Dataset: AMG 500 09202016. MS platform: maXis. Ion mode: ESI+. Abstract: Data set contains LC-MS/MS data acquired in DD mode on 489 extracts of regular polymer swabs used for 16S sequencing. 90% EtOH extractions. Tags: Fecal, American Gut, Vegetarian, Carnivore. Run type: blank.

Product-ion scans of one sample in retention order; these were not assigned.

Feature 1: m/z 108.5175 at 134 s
86.0063 : 48
87.0037 : 100
88.9532 : 16
90.9498 : 8
95.0121 : 95
96.0096 : 72
96.0883 : 4
99.9497 : 16

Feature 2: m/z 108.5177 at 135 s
77.0007 : 8
79.9474 : 7
86.0066 : 38
86.9211 : 9
87.0044 : 66
95.0094 : 28
96.0085 : 100
99.9473 : 14
100.0099 : 7
100.0940 : 4
101.0127 : 8
103.9847 : 6
105.0155 : 4
106.9620 : 7

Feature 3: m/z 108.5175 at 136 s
77.0027 : 7
81.0373 : 10
81.0931 : 5
82.9968 : 6
86.0070 : 55
87.0044 : 100
87.0657 : 6
87.1161 : 7
90.9465 : 6
91.9557 : 5
92.0057 : 4
95.0113 : 53
96.0102 : 71
97.9515 : 5
102.9990 : 3
104.0156 : 7
105.0061 : 9

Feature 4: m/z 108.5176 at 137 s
86.0065 : 52
87.0036 : 100
88.9494 : 8
95.0100 : 18
96.0091 : 86
96.9993 : 5
99.9480 : 5
100.9437 : 4
104.0153 : 9
105.0144 : 7

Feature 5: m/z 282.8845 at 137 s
87.0444 : 16
111.0808 : 18
128.8728 : 20
128.9615 : 18
133.0836 : 16
151.9553 : 16
155.0872 : 18
163.1479 : 16
175.0051 : 17
180.8934 : 20
181.9896 : 21
194.8859 : 17
197.8810 : 22
198.9012 : 20
213.8844 : 22
215.9065 : 23
224.9013 : 21
226.8959 : 47
227.9008 : 24
231.8850 : 22
239.0178 : 16
253.8734 : 23
259.0555 : 16
262.0424 : 18
264.8662 : 24
278.9003 : 31
280.8840 : 20
282.8843 : 100

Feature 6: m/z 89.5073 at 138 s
86.0070 : 10
87.0043 : 100

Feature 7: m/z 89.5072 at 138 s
77.9993 : 4
86.0065 : 17
87.0041 : 100

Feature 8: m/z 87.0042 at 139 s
77.9987 : 15
87.0047 : 100

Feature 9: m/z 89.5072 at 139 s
77.9980 : 2
86.0062 : 18
87.0041 : 100
88.0059 : 3

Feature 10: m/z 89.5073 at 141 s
77.9978 : 5
86.0063 : 11
87.0042 : 100

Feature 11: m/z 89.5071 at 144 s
77.9991 : 3
86.0069 : 14
87.0040 : 100

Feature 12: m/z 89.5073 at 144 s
77.9988 : 5
86.0069 : 12
87.0043 : 100

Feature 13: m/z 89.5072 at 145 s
77.9987 : 3
86.0063 : 13
87.0041 : 100

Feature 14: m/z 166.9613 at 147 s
76.9500 : 11
84.9595 : 100
87.0420 : 18
94.9601 : 11
97.9668 : 10
118.9416 : 12
119.9472 : 14
119.9749 : 9
121.0617 : 11
121.9723 : 9
122.9584 : 39
123.9649 : 12
124.0824 : 12
124.9811 : 10
126.9723 : 12
129.9381 : 13
129.9574 : 10
131.9712 : 12
137.9574 : 12
138.8155 : 10
138.9567 : 18
141.9850 : 13
142.9714 : 18
143.9697 : 17
143.9906 : 11
144.0374 : 14
145.9779 : 12
156.9621 : 22

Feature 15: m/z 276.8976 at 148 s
82.0750 : 17
127.8669 : 18
136.9554 : 25
139.9898 : 20
141.9574 : 30
162.9758 : 16
178.0083 : 21
180.8882 : 21
190.8808 : 16
197.8930 : 24
209.0133 : 24
212.1638 : 16
212.8808 : 16
215.0045 : 20
215.8975 : 19
216.9037 : 18
221.0597 : 19
221.8769 : 15
232.0323 : 18
235.8700 : 18
242.0279 : 20
242.9065 : 15
248.9888 : 18
249.0895 : 16
253.8844 : 100
255.8913 : 17
270.8629 : 23
276.8936 : 38

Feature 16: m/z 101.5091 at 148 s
79.9960 : 11
89.0012 : 48
90.9459 : 35
98.0074 : 100
99.0046 : 12

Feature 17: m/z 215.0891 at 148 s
82.0647 : 9
86.0596 : 9
108.0879 : 9
113.9615 : 9
130.9613 : 12
133.9292 : 18
137.9621 : 11
138.9787 : 10
144.0833 : 12
145.9883 : 10
148.0042 : 14
150.9676 : 9
155.9784 : 9
157.0912 : 10
159.9760 : 14
160.9101 : 9
170.0979 : 11
172.0658 : 9
172.9490 : 13
177.0043 : 11
178.0042 : 9
186.9106 : 10
192.9690 : 11
198.1441 : 20
199.9553 : 9
209.9408 : 11
210.9746 : 16
215.0898 : 100

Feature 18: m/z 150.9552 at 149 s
74.9375 : 14
81.0675 : 15
87.0404 : 12
90.9474 : 13
96.9576 : 15
97.9685 : 14
98.9404 : 10
106.9643 : 15
107.9383 : 12
110.9582 : 9
112.9437 : 15
113.9664 : 15
114.9471 : 15
115.9566 : 15
116.9628 : 30
117.0744 : 20
118.9628 : 15
119.9609 : 14
123.9653 : 13
125.9876 : 16
126.9711 : 46
131.9765 : 14
132.9594 : 35
134.9525 : 9
134.9765 : 100
136.9544 : 13
140.9495 : 50
145.9854 : 24

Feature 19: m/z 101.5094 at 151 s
89.0013 : 20
90.9476 : 33
91.9515 : 11
92.9469 : 5
97.0136 : 6
98.0068 : 100
99.0081 : 6

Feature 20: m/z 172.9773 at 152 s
90.9040 : 11
92.0508 : 11
97.9340 : 10
97.9680 : 11
100.9693 : 11
112.9444 : 13
123.9838 : 12
125.9636 : 17
126.9458 : 23
131.9290 : 15
131.9506 : 11
131.9760 : 13
132.9594 : 11
134.0246 : 11
142.9665 : 11
144.9356 : 11
145.1574 : 11
146.9757 : 12
148.9766 : 100
149.9397 : 19
149.9620 : 50
150.0146 : 16
150.9771 : 15
155.9743 : 18
162.9872 : 15
165.0125 : 20
167.9533 : 17
172.9788 : 25

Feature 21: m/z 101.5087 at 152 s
74.9530 : 4
89.0027 : 4
90.9468 : 12
91.9469 : 3
98.0073 : 100
99.0064 : 14

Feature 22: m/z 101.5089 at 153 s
76.9341 : 2
79.0194 : 6
84.9924 : 6
89.0024 : 18
89.0371 : 8
90.9472 : 58
98.0077 : 100

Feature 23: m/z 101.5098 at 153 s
76.9308 : 4
90.0004 : 5
90.9475 : 50
91.9506 : 4
97.9552 : 3
97.9800 : 5
98.0070 : 100

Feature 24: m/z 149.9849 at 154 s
76.9478 : 16
82.9502 : 17
90.9504 : 35
99.9452 : 10
100.9433 : 16
105.9644 : 34
108.9527 : 16
114.9685 : 17
116.9467 : 24
116.9640 : 48
117.9806 : 12
118.9671 : 13
121.9655 : 29
122.9628 : 21
123.9705 : 9
126.9728 : 27
129.9518 : 18
131.0615 : 13
131.9737 : 43
132.9643 : 33
134.9759 : 100
135.9751 : 21
136.9516 : 5
138.9504 : 16
140.9559 : 28
141.9604 : 27
144.9790 : 36

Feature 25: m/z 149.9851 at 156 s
79.0570 : 28
90.9493 : 17
93.9476 : 20
97.9674 : 13
98.9425 : 20
105.9635 : 25
108.9612 : 40
110.9608 : 16
113.9692 : 11
116.9578 : 15
121.9627 : 25
122.0956 : 15
122.9693 : 21
123.9680 : 32
126.9700 : 35
127.0413 : 17
131.9649 : 17
132.0042 : 17
132.9507 : 10
132.9728 : 28
134.9767 : 100
140.9561 : 11
141.9520 : 16
146.9757 : 28

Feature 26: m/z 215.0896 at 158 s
81.0732 : 21
107.0890 : 15
116.9634 : 14
118.9424 : 11
131.9257 : 11
132.9596 : 12
133.9299 : 16
139.0009 : 13
143.9754 : 29
145.9893 : 14
147.0679 : 10
148.9784 : 16
149.9385 : 19
158.0470 : 14
159.9708 : 48
166.9831 : 11
170.9819 : 17
179.9995 : 11
191.9950 : 36
192.0727 : 11
193.1757 : 22
193.9933 : 19
194.0934 : 13
198.1854 : 17
198.8976 : 13
199.9265 : 13
205.0762 : 14
215.0899 : 100

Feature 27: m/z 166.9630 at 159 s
76.9541 : 15
81.0436 : 11
84.9594 : 100
90.9471 : 20
105.9613 : 5
114.9772 : 16
119.9493 : 22
120.9781 : 18
121.9761 : 24
122.9547 : 7
126.9703 : 9
131.0693 : 9
133.0688 : 11
137.9510 : 14
138.9536 : 30
138.9883 : 13
140.9526 : 15
140.9672 : 15
141.9756 : 13
143.9778 : 12
143.9977 : 34
149.0577 : 11
152.9585 : 12
156.9617 : 10
162.0159 : 16

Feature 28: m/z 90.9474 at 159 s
75.9490 : 9
83.9953 : 13
87.0046 : 100
87.0731 : 6
87.1068 : 7
88.0043 : 78
89.0025 : 23
90.9478 : 24

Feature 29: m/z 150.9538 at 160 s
89.9388 : 29
104.9476 : 24
105.9621 : 85
108.9570 : 32
116.9624 : 100
121.9637 : 38
122.9375 : 31
122.9676 : 29
126.9250 : 38
126.9700 : 39
127.9724 : 22
132.9746 : 31
134.9771 : 35
136.9740 : 28
140.9434 : 20
141.9528 : 43
144.9802 : 61
146.0336 : 39
146.9604 : 31

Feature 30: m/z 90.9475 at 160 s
87.0041 : 100
88.0045 : 48
88.0815 : 8
89.0028 : 17
90.9471 : 39

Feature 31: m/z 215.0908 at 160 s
90.9467 : 17
97.9710 : 17
101.0138 : 13
110.9751 : 13
113.9627 : 25
116.9706 : 13
118.9432 : 11
120.0873 : 13
120.9725 : 19
128.0596 : 11
131.0507 : 10
131.9740 : 20
133.1024 : 20
133.9284 : 23
146.0634 : 15
147.0419 : 14
155.9740 : 21
157.9765 : 16
160.9942 : 12
167.9635 : 14
171.9893 : 14
187.0295 : 13
188.0378 : 29
191.9900 : 23
196.1784 : 17
197.1713 : 14
211.9302 : 11
215.0878 : 100

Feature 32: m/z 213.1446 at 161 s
95.0077 : 11
95.9751 : 10
97.0645 : 9
99.0789 : 12
105.0673 : 10
108.9211 : 14
112.0421 : 11
127.9830 : 10
129.0486 : 43
131.0257 : 19
131.0489 : 9
131.9331 : 17
137.0904 : 10
141.9614 : 14
144.0810 : 15
145.0454 : 34
167.8643 : 13
172.9905 : 10
178.0802 : 9
181.0095 : 9
183.0493 : 10
183.9825 : 14
188.9801 : 9
189.9962 : 9
195.1281 : 27
197.1082 : 13
208.0320 : 9
213.1436 : 100

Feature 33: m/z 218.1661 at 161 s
88.9682 : 4
105.9355 : 6
110.0860 : 5
113.9651 : 5
118.9760 : 4
119.0628 : 8
119.0889 : 4
131.9752 : 12
139.0927 : 4
146.0699 : 4
147.0816 : 15
148.9883 : 4
150.1059 : 5
160.0892 : 8
165.0225 : 4
165.0520 : 4
165.1284 : 6
169.0316 : 4
174.9666 : 6
181.0000 : 7
189.0291 : 5
196.1707 : 6
198.8947 : 5
200.0779 : 4
207.0717 : 5
208.1540 : 4
208.8809 : 4
218.1661 : 100

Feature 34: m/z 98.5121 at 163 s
77.9981 : 4
86.0066 : 6
87.0041 : 82
90.9468 : 4
95.0121 : 10
96.0094 : 100
97.0104 : 8

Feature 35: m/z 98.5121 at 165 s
77.9987 : 4
86.0068 : 5
87.0039 : 76
90.9470 : 4
95.0120 : 12
96.0094 : 100
97.0101 : 6

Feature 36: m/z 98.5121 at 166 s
78.0001 : 3
86.0060 : 6
87.0039 : 79
90.9466 : 6
95.0118 : 8
96.0092 : 100
97.0107 : 3

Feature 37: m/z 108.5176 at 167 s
86.0062 : 49
86.0306 : 8
87.0044 : 83
90.9484 : 13
95.0115 : 40
96.0095 : 100
96.0504 : 4
97.0106 : 11
97.9540 : 6
98.0056 : 6
98.0206 : 8
99.9475 : 9
104.0178 : 12
106.0158 : 5

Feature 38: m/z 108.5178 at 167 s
81.9378 : 4
86.0068 : 77
87.0048 : 92
90.9486 : 3
95.0126 : 45
95.8745 : 4
96.0097 : 100
97.0091 : 7
97.8546 : 2
97.9525 : 7
99.9450 : 16
104.0182 : 5
105.0153 : 16
106.0195 : 7

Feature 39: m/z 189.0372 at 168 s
97.9692 : 24
105.9632 : 9
113.9642 : 21
117.9782 : 9
118.9671 : 11
119.9742 : 12
120.9682 : 22
121.9679 : 100
131.1626 : 7
131.9732 : 36
135.9717 : 8
138.9975 : 7
141.9595 : 20
143.9789 : 8
144.9821 : 29
146.9951 : 11
147.0363 : 7
149.9850 : 7
159.9672 : 33
164.9671 : 10
165.9588 : 12
166.9715 : 12
167.9636 : 9
168.9234 : 10
172.9949 : 9
177.9796 : 18
183.9777 : 16
186.9356 : 9

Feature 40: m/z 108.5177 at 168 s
76.9988 : 3
80.9365 : 2
86.0064 : 42
86.0872 : 4
87.0037 : 97
88.9490 : 3
89.9451 : 3
90.9478 : 9
94.0111 : 3
95.0129 : 53
96.0093 : 100
97.0119 : 11
98.0169 : 4
98.9424 : 3
99.0138 : 4
104.0171 : 16
105.0150 : 12
105.0366 : 4
106.0141 : 10

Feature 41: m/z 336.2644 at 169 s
118.9430 : 63
136.9536 : 22
148.0815 : 14
164.8615 : 14
171.1392 : 14
180.8882 : 25
208.8864 : 18
210.9165 : 14
217.0305 : 15
218.8939 : 18
226.8876 : 15
226.9141 : 14
228.9303 : 28
246.9411 : 66
262.9358 : 25
272.8592 : 16
272.9633 : 14
286.8720 : 27
288.8760 : 27
289.8782 : 16
290.0815 : 18
290.8796 : 100
292.8727 : 23
296.0913 : 14
303.0312 : 18
317.1862 : 27
318.2403 : 15
336.2647 : 84

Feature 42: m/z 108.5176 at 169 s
77.0016 : 2
78.0032 : 4
84.9371 : 3
85.9213 : 3
86.0073 : 46
87.0041 : 61
88.9518 : 7
89.9369 : 3
95.0114 : 33
95.0763 : 2
96.0097 : 100
97.0128 : 2
97.9520 : 3
99.9300 : 2
99.9511 : 2
100.9434 : 3
104.0169 : 6
105.0149 : 13

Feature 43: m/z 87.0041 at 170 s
86.0061 : 20
87.0030 : 100
87.0861 : 6

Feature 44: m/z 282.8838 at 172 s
121.0667 : 6
124.0756 : 8
136.0799 : 7
159.1183 : 7
165.9702 : 6
180.8933 : 9
188.9243 : 6
194.0412 : 7
200.8722 : 10
203.0270 : 5
206.8850 : 8
214.1820 : 8
219.0318 : 6
219.1891 : 8
226.8984 : 11
227.8980 : 9
238.1986 : 8
253.8801 : 7
263.1756 : 6
264.0417 : 5
264.1205 : 7
267.1507 : 6
275.0780 : 5
280.8842 : 6
281.0094 : 5
281.1876 : 100
281.2243 : 25
282.8860 : 14

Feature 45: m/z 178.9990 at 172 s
86.0712 : 13
91.0552 : 27
97.9676 : 18
106.0683 : 12
107.0799 : 16
115.9644 : 13
118.9692 : 13
124.0414 : 28
129.9785 : 29
133.0005 : 12
134.9558 : 16
134.9727 : 45
136.0777 : 12
139.9422 : 16
139.9685 : 15
148.0078 : 17
152.9879 : 16
154.9659 : 16
155.9685 : 16
157.9767 : 70
159.9736 : 16
160.9621 : 14
161.0985 : 16
163.1384 : 13
167.0092 : 16
169.9940 : 14
176.9924 : 17
179.0003 : 100

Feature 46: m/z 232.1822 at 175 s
90.9465 : 4
94.0639 : 3
107.0587 : 3
113.9658 : 4
118.1539 : 3
120.0841 : 2
124.0841 : 3
124.9488 : 4
138.9876 : 3
145.9892 : 3
146.0711 : 5
147.0806 : 11
148.0867 : 4
157.9680 : 3
158.9993 : 3
183.0136 : 6
185.9762 : 2
193.1736 : 4
197.1326 : 3
205.0425 : 2
206.0242 : 3
207.1320 : 3
210.9026 : 5
226.8945 : 5
227.0315 : 3
228.9343 : 3
230.1970 : 2
232.1822 : 100

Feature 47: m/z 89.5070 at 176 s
77.9985 : 3
86.0061 : 12
87.0039 : 100

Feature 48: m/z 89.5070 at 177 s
77.9995 : 2
86.0070 : 15
87.0042 : 100

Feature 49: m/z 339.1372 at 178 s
118.9426 : 8
136.9533 : 4
172.0069 : 5
176.0228 : 3
186.0218 : 7
188.0034 : 3
188.0203 : 3
196.0434 : 3
242.0829 : 8
246.0609 : 4
246.8848 : 3
248.0744 : 3
268.1011 : 4
280.1021 : 3
290.8775 : 7
291.8781 : 3
292.8773 : 7
294.8750 : 5
296.0977 : 6
298.1107 : 23
299.1102 : 4
314.1220 : 6
316.1219 : 100
317.1237 : 13
318.1196 : 6
319.2445 : 3
336.1286 : 6
337.2494 : 19

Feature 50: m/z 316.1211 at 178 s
109.0622 : 7
136.9525 : 9
145.9915 : 10
155.0187 : 8
155.1461 : 11
160.9766 : 8
171.0115 : 8
179.0742 : 7
187.0838 : 7
192.9177 : 8
197.1236 : 9
206.8859 : 10
212.1997 : 100
213.1628 : 8
213.2023 : 15
214.0491 : 8
226.8947 : 13
228.1284 : 8
229.9246 : 8
238.1173 : 9
291.9250 : 7
296.1065 : 8
298.1149 : 8
299.1066 : 9
309.0902 : 9
314.1243 : 12
314.2180 : 8
316.1201 : 53

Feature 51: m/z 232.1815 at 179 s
80.0454 : 1
84.9596 : 2
106.0520 : 1
107.0603 : 1
119.0618 : 7
123.9724 : 1
131.9754 : 1
133.0674 : 1
146.0708 : 1
147.0795 : 20
148.0798 : 1
154.9894 : 1
155.0167 : 1
156.0135 : 1
156.9918 : 1
160.0882 : 4
174.1039 : 1
176.9905 : 1
185.0307 : 1
187.0481 : 1
189.1367 : 1
190.8698 : 1
208.0889 : 2
209.0085 : 1
212.9492 : 1
214.9337 : 1
220.0448 : 1
232.1820 : 100
